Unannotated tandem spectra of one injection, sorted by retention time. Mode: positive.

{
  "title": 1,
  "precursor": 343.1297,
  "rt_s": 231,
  "productMz": [343.129,186.148,213.067,269.055,325.123],
  "RelativeIntensity": [999,103,86,49,26]
}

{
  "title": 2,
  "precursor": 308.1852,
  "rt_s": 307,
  "productMz": [156.077,308.186,108.043,156.012,173.058,245.105,218.024,249.113,147.079,141.049],
  "RelativeIntensity": [999,913,876,464,378,357,353,293,282,175]
}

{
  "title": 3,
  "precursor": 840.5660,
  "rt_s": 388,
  "productMz": [431.276,432.280,840.565,357.269,429.260,356.263,427.320,820.593,373.278,355.263,449.287,374.273,433.285,430.264],
  "RelativeIntensity": [999,240,208,62,61,61,53,51,44,43,39,36,36,31]
}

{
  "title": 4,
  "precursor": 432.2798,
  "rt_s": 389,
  "productMz": [432.277,430.310,430.265],
  "RelativeIntensity": [999,428,249]
}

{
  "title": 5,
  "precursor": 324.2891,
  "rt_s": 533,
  "productMz": [324.288,306.276,307.263,245.228,263.236,308.264,95.086,246.232,123.116,186.143],
  "RelativeIntensity": [999,144,112,105,98,68,62,46,45,43]
}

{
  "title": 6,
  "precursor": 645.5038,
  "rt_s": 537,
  "productMz": [345.237,346.243,346.270,347.267,324.286,323.249,363.251,133.089],
  "RelativeIntensity": [999,191,159,30,20,17,16,12]
}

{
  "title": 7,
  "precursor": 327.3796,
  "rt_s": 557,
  "productMz": [327.379,186.222,187.220,184.201],
  "RelativeIntensity": [999,294,111,80]
}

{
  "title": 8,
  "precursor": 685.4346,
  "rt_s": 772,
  "productMz": [685.433,496.271,665.459,440.209,552.342,495.267,384.151,655.457,608.400],
  "RelativeIntensity": [999,170,143,112,84,82,70,63,52]
}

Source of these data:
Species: Homo sapiens
Acquired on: maXis
Study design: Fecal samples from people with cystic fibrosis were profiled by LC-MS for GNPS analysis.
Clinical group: cystic fibrosis
Material: feces
Title: CF Fecal study
